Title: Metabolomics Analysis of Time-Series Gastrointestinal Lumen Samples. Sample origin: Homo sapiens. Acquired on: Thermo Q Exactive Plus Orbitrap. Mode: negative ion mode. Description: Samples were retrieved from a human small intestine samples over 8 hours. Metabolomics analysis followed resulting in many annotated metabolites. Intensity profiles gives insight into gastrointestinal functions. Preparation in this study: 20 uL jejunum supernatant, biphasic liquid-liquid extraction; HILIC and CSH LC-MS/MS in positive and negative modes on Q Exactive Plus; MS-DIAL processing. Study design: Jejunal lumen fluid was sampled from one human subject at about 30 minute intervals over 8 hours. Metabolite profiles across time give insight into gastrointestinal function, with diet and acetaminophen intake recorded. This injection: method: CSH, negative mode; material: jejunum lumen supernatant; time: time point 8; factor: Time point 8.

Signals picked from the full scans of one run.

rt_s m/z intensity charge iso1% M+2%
665 398.9858 2.7e5 - - -
665 483.3267 1.5e5 - - -
665 893.6798 1.4e5 - - -
665 831.6561 1.3e5 - - -
665 672.4132 1.3e5 - - -
665 314.9268 2.8e5 - - -
665 137.0259 2.1e5 - - -
665 418.9115 1.3e5 - - -
666 212.0134 7.5e5 1 7 -
667 141.0517 4.0e5 - - -
667 160.9723 1.5e5 - - -
667 232.9782 1.5e5 - - -
667 255.1526 1.4e5 - - -
667 210.9306 1.4e5 - - -
667 196.0238 1.3e5 - - -
668 140.9858 3.0e5 - - -
668 135.0342 2.7e5 - - -
668 212.9288 2.0e5 - - -
668 213.1361 1.6e5 - - -
668 494.9681 1.3e5 - - -
669 143.9899 1.4e5 - - -
670 345.0145 3.8e5 - - -
670 430.9674 1.3e5 - - -
670 212.0959 2.7e5 - - -
670 201.0243 2.0e5 - - -
670 440.9478 1.8e5 - - -
670 414.9977 1.3e5 - - -
671 212.1274 1.1e6 - - -
671 214.0800 9.8e5 1 11 -
671 381.0081 4.9e5 - - -
671 263.0118 2.2e5 - - -
671 173.1169 1.3e5 - - -
671 135.0344 2.2e5 - - -
671 306.9546 1.3e5 - - -
672 212.0550 5.1e5 - - -
672 409.2900 1.3e5 - - -
673 266.9623 1.4e5 - - -
673 212.1029 1.3e5 - - -
673 176.9823 1.9e5 - - -
673 213.1356 1.6e5 - - -
675 141.0103 2.7e5 - - -
675 439.2821 1.7e5 - - -
675 330.9627 1.6e5 - - -
675 212.1330 1.3e6 - - -
675 234.9200 1.8e5 - - -
675 409.2436 1.6e5 - - -
676 344.1344 5.3e5 - - -
676 819.6380 3.5e5 1 60 -
676 465.3249 3.1e5 - - -
676 420.3217 3.1e5 - - -
676 933.7247 2.8e5 1 83 54
676 383.1737 2.2e5 - - -
676 777.5906 2.1e5 - - -
676 533.4053 1.9e5 - - -
676 705.5516 1.9e5 - - -
676 218.9625 1.8e5 - - -
676 274.1804 1.7e5 - - -
676 508.9353 1.6e5 - - -
676 412.9656 1.6e5 - - -
676 154.9947 1.4e5 - - -
676 403.3055 1.3e5 - - -
676 450.3137 3.0e5 - - -
676 398.9855 2.8e5 - - -
676 445.3527 2.3e5 - - -
676 356.2798 1.9e5 - - -
676 508.3740 1.6e5 - - -
676 304.2082 1.5e5 - - -
677 226.0896 3.3e5 - - -
677 394.2866 3.1e5 - - -
677 135.0344 2.8e5 - - -
677 235.9724 2.1e5 - - -
677 379.2794 1.9e5 - - -
677 620.4622 1.7e5 - - -
677 138.0181 1.4e5 - - -
677 352.2119 1.4e5 - - -
677 284.2668 3.7e5 - - -
677 277.0273 1.5e5 - - -
678 359.1525 3.0e5 - - -
678 405.3026 2.8e5 - - -
678 336.9633 2.6e5 - - -
678 262.9754 2.4e5 - - -
678 199.1693 1.8e5 - - -
678 468.9687 1.7e5 - - -
678 391.1465 1.6e5 - - -
678 455.2488 1.5e5 - - -
678 125.0416 1.4e5 - - -
678 419.3187 1.2e6 - - -
678 293.1749 8.8e5 1 22 -
678 434.3371 6.7e5 - - -
678 577.4131 3.6e5 1 24 -
678 256.0821 2.3e5 - - -
678 372.2744 1.6e5 - - -
678 778.5933 1.5e5 - - -
679 212.0141 1.0e6 1 19 6
679 331.2663 5.8e5 - - -
679 379.2671 4.2e5 - - -
679 286.1107 3.1e5 - - -
679 426.9321 2.3e5 - - -
679 337.2352 2.1e5 - - -
679 159.1012 1.9e5 - - -
679 365.2660 1.7e5 - - -
679 173.1168 1.7e5 - - -
679 494.9197 1.5e5 - - -
679 183.0319 1.5e5 - - -
679 262.9265 1.3e5 - - -
679 298.1292 5.3e5 - - -
679 619.4603 3.6e5 - - -
679 245.0672 1.7e5 - - -
679 341.1267 1.6e5 - - -
679 357.2825 1.6e5 - - -
680 236.9704 5.2e5 - - -
680 269.0875 2.5e5 - - -
680 272.0952 2.1e5 - - -
680 417.3210 1.5e5 - - -
680 212.1336 1.2e6 - - -
680 139.0055 5.2e5 - - -
680 469.2644 3.3e5 - - -
680 176.9823 2.3e5 - - -
680 128.0031 2.1e5 - - -
680 220.0191 1.5e5 - - -
681 300.1251 2.0e5 - - -
681 463.0111 2.2e5 - - -
681 156.9796 1.9e5 - - -
681 196.0237 1.5e5 - - -
681 141.0482 1.7e5 - - -
681 466.9722 1.3e5 - - -
682 440.9965 5.8e5 - - -
682 141.0467 3.5e5 - - -
682 297.1521 1.4e5 - - -
682 352.9769 1.4e5 - - -
682 212.1275 1.3e6 - - -
682 141.0217 3.2e5 - - -
682 362.9808 3.0e5 - - -
682 211.2262 2.5e5 - - -
682 213.0891 1.9e5 - - -
682 332.9946 1.8e5 - - -
682 412.9164 1.5e5 - - -
682 308.9509 1.3e5 - - -
683 262.0201 2.4e5 - - -
683 522.9998 2.3e5 - - -
684 116.9269 1.8e5 - - -
684 292.0099 2.3e5 - - -
684 508.8793 1.3e5 - - -
685 330.9990 4.6e5 - - -
685 300.0086 1.4e5 - - -
685 129.0542 1.3e5 - - -
686 212.0200 1.1e6 - - -
686 140.9862 2.6e5 - - -
686 220.9949 1.4e5 - - -
686 192.9571 1.5e5 - - -
686 486.8991 1.2e5 - - -
688 148.1117 1.5e5 - - -
689 209.0034 1.1e6 1 5 -
689 159.9742 3.6e5 - - -
689 413.0019 3.0e5 - - -
689 482.9847 2.0e5 - - -
689 455.0123 8.1e5 1 10 -
689 254.9600 5.1e5 - - -
689 508.9837 2.4e5 - - -
690 139.0055 5.3e5 - - -
690 537.0151 2.8e5 - - -
690 248.9960 2.1e5 - - -
690 118.9679 2.0e5 - - -
690 480.9883 1.8e5 - - -
690 282.9749 1.3e5 - - -
690 359.9974 1.2e5 - - -
691 416.9526 1.8e5 - - -
691 306.9547 1.4e5 - - -
691 455.0487 1.3e5 - - -
691 409.2902 1.4e5 - - -
692 212.1035 1.9e5 - - -
692 396.9295 1.4e5 - - -
692 135.0344 2.6e5 - - -
692 143.9899 1.6e5 - - -
693 212.0155 1.3e6 - - -
693 440.9481 2.1e5 - - -
693 344.9293 2.1e5 - - -
693 141.0236 1.7e5 - - -
693 277.0275 1.6e5 - - -
693 466.9729 1.3e5 - - -
694 348.9649 3.2e5 - - -
694 358.9451 2.6e5 - - -
694 387.0616 2.1e5 - - -
694 212.0517 2.1e5 - - -
695 497.0007 2.3e5 - - -
695 347.0102 1.7e5 - - -
695 213.1359 1.6e5 - - -
695 388.0286 2.8e5 - - -
695 448.9954 1.8e5 - - -
696 305.0585 5.6e5 - - -
696 116.9709 4.5e5 - - -
696 418.9661 1.6e5 - - -
696 384.9701 1.5e5 - - -
696 456.0159 1.4e5 - - -
696 198.9743 1.3e5 - - -
696 141.0517 4.5e5 - - -
696 427.0173 2.7e5 - - -
696 933.7243 3.0e5 1 84 -
696 266.9623 2.1e5 - - -
696 208.9335 1.6e5 - - -
